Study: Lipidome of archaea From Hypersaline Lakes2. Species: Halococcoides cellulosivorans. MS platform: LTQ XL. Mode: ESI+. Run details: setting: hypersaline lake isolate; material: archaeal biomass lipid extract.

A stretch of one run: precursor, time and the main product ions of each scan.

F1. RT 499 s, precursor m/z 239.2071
5–20 % at m/z 134.158; 151.175; 221.218.
> 20 % at m/z 177.224; 195.056.

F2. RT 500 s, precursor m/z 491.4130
≤ 5 % at m/z 111.117; 195.243; 253.238; 342.344; 386.352; 448.440.
5–20 % at m/z 221.239; 240.157; 297.211; 403.478; 447.474.
> 20 % at m/z 239.158; 341.275; 385.297.

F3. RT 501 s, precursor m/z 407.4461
≤ 5 % at m/z 362.440.
5–20 % at m/z 361.418.
> 20 % at m/z 360.447.

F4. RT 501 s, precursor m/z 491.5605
≤ 5 % at m/z 111.152; 113.114; 195.188; 253.148; 475.366.
5–20 % at m/z 221.097; 240.228; 297.336; 342.399; 386.372; 447.508.
> 20 % at m/z 133.152; 177.115; 239.258; 341.285; 385.264.

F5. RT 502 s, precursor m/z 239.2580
5–20 % at m/z 90.023; 196.219.
> 20 % at m/z 178.106; 195.203; 221.171.

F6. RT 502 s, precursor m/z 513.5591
≤ 5 % at m/z 301.197.
5–20 % at m/z 493.362; 495.487; 497.513.
> 20 % at m/z 494.578; 511.496.

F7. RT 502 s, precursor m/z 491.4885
≤ 5 % at m/z 111.097; 117.124; 195.147; 386.307; 448.526.
5–20 % at m/z 177.220; 221.256; 240.289; 403.404; 447.506.
> 20 % at m/z 239.174; 341.276; 385.203.

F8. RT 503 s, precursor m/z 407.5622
≤ 5 % at m/z 405.358.
> 20 % at m/z 360.412; 361.377.

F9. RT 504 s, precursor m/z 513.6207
≤ 5 % at m/z 455.336.
5–20 % at m/z 495.491.
> 20 % at m/z 494.480; 511.414.

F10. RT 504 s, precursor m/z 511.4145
> 20 % at m/z 329.418; 409.295.

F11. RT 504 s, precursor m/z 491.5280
≤ 5 % at m/z 195.197; 253.185; 448.499; 457.378; 475.384.
5–20 % at m/z 221.186; 240.209; 386.346; 403.449; 447.535.
> 20 % at m/z 177.196; 239.182; 341.306; 385.280.

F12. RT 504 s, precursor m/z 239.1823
≤ 5 % at m/z 178.406.
5–20 % at m/z 151.116; 195.283; 221.297.
> 20 % at m/z 89.232; 133.211; 177.197.

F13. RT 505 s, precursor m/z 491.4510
≤ 5 % at m/z 134.162; 151.091; 195.141; 386.404; 448.426.
5–20 % at m/z 221.188; 240.181; 297.297; 403.392; 447.502.
> 20 % at m/z 133.156; 177.166; 239.135; 341.276; 385.337.

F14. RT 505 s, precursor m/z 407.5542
≤ 5 % at m/z 405.357.
> 20 % at m/z 360.434; 361.440.

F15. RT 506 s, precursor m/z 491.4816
≤ 5 % at m/z 134.146; 195.234; 404.388; 457.438.
5–20 % at m/z 177.160; 221.219; 240.215; 386.424; 403.365; 447.382.
> 20 % at m/z 133.072; 239.230; 341.361; 385.311.

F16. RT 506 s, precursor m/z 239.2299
≤ 5 % at m/z 90.094.
5–20 % at m/z 178.198; 195.175; 221.225.
> 20 % at m/z 133.148; 177.119.

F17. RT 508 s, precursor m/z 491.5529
≤ 5 % at m/z 117.148; 141.149; 195.200; 253.253; 342.381; 386.449; 448.523.
5–20 % at m/z 151.106; 177.147; 221.238; 240.219; 297.290; 403.480; 447.465.
> 20 % at m/z 133.160; 239.135; 341.297; 385.288.

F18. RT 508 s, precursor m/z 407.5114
≤ 5 % at m/z 362.384; 405.296.
> 20 % at m/z 360.339; 361.396.

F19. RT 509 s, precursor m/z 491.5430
≤ 5 % at m/z 125.123; 151.102; 195.238; 253.165; 386.451; 448.489; 457.360.
5–20 % at m/z 177.114; 221.148; 240.269; 297.326; 403.441; 447.447.
> 20 % at m/z 133.098; 239.197; 341.360; 385.302.

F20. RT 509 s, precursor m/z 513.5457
5–20 % at m/z 494.558.
> 20 % at m/z 511.415; 513.552.

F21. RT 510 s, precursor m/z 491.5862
≤ 5 % at m/z 195.113; 253.310; 339.368; 342.367; 386.262.
5–20 % at m/z 177.168; 221.179; 240.297; 297.224; 385.251; 447.507; 457.363.
> 20 % at m/z 133.113; 239.143; 341.242.

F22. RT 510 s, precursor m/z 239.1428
≤ 5 % at m/z 221.118.
> 20 % at m/z 133.171; 177.196.

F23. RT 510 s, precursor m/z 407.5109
≤ 5 % at m/z 405.291.
> 20 % at m/z 360.322; 361.354.

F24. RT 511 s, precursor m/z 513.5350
≤ 5 % at m/z 495.496.
5–20 % at m/z 494.563.
> 20 % at m/z 511.489; 513.538.

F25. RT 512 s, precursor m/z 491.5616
≤ 5 % at m/z 111.128; 253.186; 261.243; 342.382; 386.408; 448.467; 489.484.
5–20 % at m/z 177.220; 221.201; 240.226; 297.310; 403.409; 447.391; 457.347.
> 20 % at m/z 133.080; 239.161; 341.228; 385.256.

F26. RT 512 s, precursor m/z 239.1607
5–20 % at m/z 134.114; 151.197; 195.200; 221.166.
> 20 % at m/z 133.084; 177.148.

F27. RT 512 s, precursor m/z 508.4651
5–20 % at m/z 489.505; 490.768.
> 20 % at m/z 491.458; 492.500.

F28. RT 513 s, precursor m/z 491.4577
≤ 5 % at m/z 134.083; 151.200; 253.294; 339.353; 342.391; 386.306; 448.531; 457.411; 458.428.
5–20 % at m/z 177.228; 240.261; 297.358; 385.239; 403.452; 447.493.
> 20 % at m/z 133.102; 239.147; 341.263.

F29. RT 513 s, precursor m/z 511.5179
≤ 5 % at m/z 494.508.
5–20 % at m/z 493.536.
> 20 % at m/z 492.521.

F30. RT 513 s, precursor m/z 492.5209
≤ 5 % at m/z 125.062; 139.097; 242.086; 253.237; 449.546.
5–20 % at m/z 178.176; 241.281; 341.398; 385.386; 387.357; 404.128; 448.481.
> 20 % at m/z 134.119; 177.229; 239.215; 240.303; 342.378; 386.387.

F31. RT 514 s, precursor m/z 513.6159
≤ 5 % at m/z 494.532.
> 20 % at m/z 511.477.

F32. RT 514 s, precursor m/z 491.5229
≤ 5 % at m/z 111.142; 134.099; 195.157; 261.171; 383.277; 386.399; 403.406; 458.397.
5–20 % at m/z 177.167; 221.115; 240.237; 297.279; 341.292; 385.281; 447.429; 457.341.
> 20 % at m/z 133.167; 239.196.

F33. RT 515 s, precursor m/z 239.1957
≤ 5 % at m/z 134.144; 178.222.
5–20 % at m/z 195.229.
> 20 % at m/z 133.147; 177.147.

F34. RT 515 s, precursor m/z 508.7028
5–20 % at m/z 490.401.
> 20 % at m/z 489.440; 491.471; 492.591.

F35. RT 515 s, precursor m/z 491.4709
≤ 5 % at m/z 134.164; 151.177; 195.172; 339.370; 342.416; 383.218; 386.388.
5–20 % at m/z 177.141; 221.132; 240.220; 341.353; 385.273; 403.356; 447.503.
> 20 % at m/z 133.071; 239.170.

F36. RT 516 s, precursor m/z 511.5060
≤ 5 % at m/z 494.528.
5–20 % at m/z 493.500.
> 20 % at m/z 492.442.

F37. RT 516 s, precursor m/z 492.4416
≤ 5 % at m/z 196.217; 221.126; 297.161; 343.426; 387.400.
5–20 % at m/z 134.177; 195.214; 241.275; 298.305; 341.263; 385.393; 404.714.
> 20 % at m/z 133.141; 177.127; 239.154; 240.155; 342.283; 386.376.

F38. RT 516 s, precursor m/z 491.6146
≤ 5 % at m/z 134.147; 151.190; 195.162; 261.279; 339.373; 342.328; 458.399.
5–20 % at m/z 177.085; 221.173; 240.270; 297.330; 341.316; 385.342; 403.399; 447.360; 457.404.
> 20 % at m/z 133.094; 239.248.

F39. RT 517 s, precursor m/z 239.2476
5–20 % at m/z 134.111; 151.144; 195.132; 221.051.
> 20 % at m/z 89.119; 133.159; 177.223.

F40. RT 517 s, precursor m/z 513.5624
≤ 5 % at m/z 494.245.
> 20 % at m/z 511.433.

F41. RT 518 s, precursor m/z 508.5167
5–20 % at m/z 490.698.
> 20 % at m/z 489.547; 491.480; 492.494.

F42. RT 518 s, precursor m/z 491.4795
≤ 5 % at m/z 195.176; 339.289; 340.764; 383.201; 386.350; 403.361; 448.546; 457.431.
5–20 % at m/z 151.103; 177.109; 221.097; 240.205; 297.290; 341.404; 385.234; 447.458.
> 20 % at m/z 133.153; 239.232.

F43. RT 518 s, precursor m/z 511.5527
≤ 5 % at m/z 494.519; 509.515.
> 20 % at m/z 492.415; 493.440.

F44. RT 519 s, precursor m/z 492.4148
≤ 5 % at m/z 111.147; 141.185; 447.710.
5–20 % at m/z 134.180; 177.147; 178.157; 221.279; 241.257; 298.366; 385.361; 387.386; 404.412; 475.499.
> 20 % at m/z 133.130; 239.250; 240.191; 342.401; 386.373.

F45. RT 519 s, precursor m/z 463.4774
≤ 5 % at m/z 125.167; 134.117; 314.289; 355.329; 358.400; 443.282; 444.371.
5–20 % at m/z 177.206; 195.223; 221.196; 240.244; 375.445; 419.512.
> 20 % at m/z 239.206; 313.319; 357.290.

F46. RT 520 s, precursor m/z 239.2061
≤ 5 % at m/z 134.209; 221.405.
5–20 % at m/z 151.242; 195.286.
> 20 % at m/z 89.185; 133.193; 177.184.

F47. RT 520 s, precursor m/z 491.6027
≤ 5 % at m/z 253.121; 261.329; 339.276; 342.398; 383.255; 386.347; 403.426; 458.317; 489.437.
5–20 % at m/z 177.194; 221.192; 240.278; 341.334; 385.251; 447.491; 457.351.
> 20 % at m/z 239.249.

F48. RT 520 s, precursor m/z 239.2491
≤ 5 % at m/z 178.222.
5–20 % at m/z 151.104; 177.153; 195.217; 221.195.
> 20 % at m/z 133.160.

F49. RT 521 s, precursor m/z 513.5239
≤ 5 % at m/z 494.515.
> 20 % at m/z 511.435.

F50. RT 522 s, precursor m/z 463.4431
≤ 5 % at m/z 141.117; 151.197; 195.245; 225.241; 355.389; 358.404; 443.352; 445.450.
5–20 % at m/z 177.151; 221.207; 240.234; 267.334; 375.342; 419.420.
> 20 % at m/z 133.131; 239.111; 313.319; 357.252.

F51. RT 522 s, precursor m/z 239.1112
≤ 5 % at m/z 195.224; 221.006.
5–20 % at m/z 134.159.
> 20 % at m/z 133.142.

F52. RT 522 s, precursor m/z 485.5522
≤ 5 % at m/z 298.984; 384.101; 425.486; 439.264.
5–20 % at m/z 207.248; 235.208; 338.247; 423.273; 424.438; 427.424; 449.325; 468.356; 469.491.
> 20 % at m/z 337.218; 465.539; 466.413; 467.317; 483.424.

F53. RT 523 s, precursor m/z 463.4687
≤ 5 % at m/z 225.227; 375.373; 420.465.
5–20 % at m/z 151.054; 195.078; 221.150; 240.192; 358.286; 419.447.
> 20 % at m/z 133.121; 177.076; 239.178; 313.361; 357.227.

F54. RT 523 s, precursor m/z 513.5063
≤ 5 % at m/z 301.283; 494.389; 495.403.
> 20 % at m/z 511.438.

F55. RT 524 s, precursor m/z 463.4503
≤ 5 % at m/z 97.123; 155.104; 195.200; 225.128; 267.302; 358.248; 443.357.
5–20 % at m/z 177.116; 221.149; 269.277; 314.297; 375.349; 419.424.
> 20 % at m/z 133.068; 239.238; 313.199; 357.203.

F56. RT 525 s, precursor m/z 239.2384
≤ 5 % at m/z 221.216.
5–20 % at m/z 151.162; 195.178.
> 20 % at m/z 133.175; 177.217.

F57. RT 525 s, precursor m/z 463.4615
≤ 5 % at m/z 97.134; 134.128; 151.082; 195.230; 225.244; 358.431; 420.482.
5–20 % at m/z 221.245; 240.301; 269.336; 314.355; 419.414.
> 20 % at m/z 133.081; 177.214; 239.190; 313.225; 357.262.

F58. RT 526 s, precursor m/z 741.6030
5–20 % at m/z 225.168; 511.422; 517.544; 529.444; 545.512; 563.574; 581.376; 669.713; 683.598; 688.628; 706.627; 721.769; 722.769; 739.608.
> 20 % at m/z 687.589; 705.499; 723.606; 724.511.

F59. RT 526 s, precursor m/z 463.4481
≤ 5 % at m/z 225.126; 314.286; 358.356; 420.461.
5–20 % at m/z 221.222; 269.180; 419.437.
> 20 % at m/z 133.118; 239.204; 313.289; 357.299.

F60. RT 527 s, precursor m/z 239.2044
≤ 5 % at m/z 178.021; 222.222.
5–20 % at m/z 134.121; 195.162; 221.097.
> 20 % at m/z 133.107; 177.136.

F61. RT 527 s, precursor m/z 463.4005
≤ 5 % at m/z 134.068; 195.229; 225.277; 358.205; 420.507.
5–20 % at m/z 151.111; 177.155; 221.137; 240.295; 269.253; 375.465; 419.501.
> 20 % at m/z 133.073; 239.213; 313.227; 357.237.

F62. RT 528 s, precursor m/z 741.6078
5–20 % at m/z 225.230; 451.546; 511.394; 517.424; 529.488; 545.548; 563.399; 647.722; 669.707; 683.497; 706.750; 721.639; 722.504.
> 20 % at m/z 581.522; 687.626; 705.659; 723.601; 724.654.

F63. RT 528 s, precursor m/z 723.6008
≤ 5 % at m/z 493.517; 513.444; 530.643; 549.629; 685.641.
5–20 % at m/z 373.363; 511.591; 512.357; 563.572; 581.619; 665.600; 669.593; 688.630; 703.674.
> 20 % at m/z 687.592; 704.617; 705.591; 706.709.

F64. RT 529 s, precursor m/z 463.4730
≤ 5 % at m/z 151.176; 420.492; 443.417; 461.420.
5–20 % at m/z 177.214; 195.229; 221.221; 240.229; 269.233; 358.378; 375.320; 419.397.
> 20 % at m/z 133.106; 239.169; 313.255; 357.210.

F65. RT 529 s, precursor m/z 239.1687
≤ 5 % at m/z 196.238.
5–20 % at m/z 221.197.
> 20 % at m/z 133.158.

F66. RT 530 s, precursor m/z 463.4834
≤ 5 % at m/z 97.115; 134.107; 225.147; 358.370.
5–20 % at m/z 221.226; 269.241; 314.384; 375.348; 419.482.
> 20 % at m/z 133.129; 177.167; 239.195; 313.295; 357.243.

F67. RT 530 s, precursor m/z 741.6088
≤ 5 % at m/z 493.449.
5–20 % at m/z 225.208; 511.461; 517.421; 529.405; 545.592; 563.443; 581.461; 647.462; 649.638; 683.601; 688.697; 706.729; 721.758.
> 20 % at m/z 687.661; 705.557; 723.505; 724.603.

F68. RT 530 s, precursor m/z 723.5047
≤ 5 % at m/z 521.355; 565.351; 664.734.
5–20 % at m/z 373.354; 443.681; 493.560; 511.583; 545.696; 549.607; 563.586; 581.526; 669.705; 688.716; 703.683.
> 20 % at m/z 687.623; 704.611; 705.693; 706.660.

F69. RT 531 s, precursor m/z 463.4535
≤ 5 % at m/z 134.125; 151.113; 195.170; 314.368; 358.247; 420.485; 461.392.
5–20 % at m/z 221.209; 240.201; 269.310; 375.453; 419.498.
> 20 % at m/z 133.051; 177.188; 239.208; 313.344; 357.223.

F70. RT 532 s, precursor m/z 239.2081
5–20 % at m/z 151.140; 178.156; 221.158.
> 20 % at m/z 133.108; 177.171.

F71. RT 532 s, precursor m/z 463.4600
≤ 5 % at m/z 141.175; 151.170; 195.110; 358.381; 420.491.
5–20 % at m/z 221.127; 240.259; 269.205; 375.431; 419.379.
> 20 % at m/z 133.130; 177.169; 239.141; 313.308; 357.254.

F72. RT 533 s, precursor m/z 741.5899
5–20 % at m/z 225.240; 493.497; 511.521; 517.512; 529.504; 545.635; 563.560; 669.688; 683.563; 706.688; 721.561; 722.705; 739.622.
> 20 % at m/z 581.489; 687.729; 705.667; 723.609; 724.630.

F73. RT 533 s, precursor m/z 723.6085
≤ 5 % at m/z 287.279; 493.481; 537.455; 549.496; 567.491; 599.534; 669.777; 688.710.
5–20 % at m/z 373.403; 511.554; 545.671; 563.584; 581.597; 703.549; 704.535; 706.777.
> 20 % at m/z 687.714; 705.577.

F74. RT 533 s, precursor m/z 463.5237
≤ 5 % at m/z 97.124; 134.166; 195.230; 225.211; 312.780; 443.302; 461.319.
5–20 % at m/z 221.229; 240.304; 269.197; 314.353; 358.350; 375.432; 419.353.
> 20 % at m/z 133.132; 177.220; 239.161; 357.282.
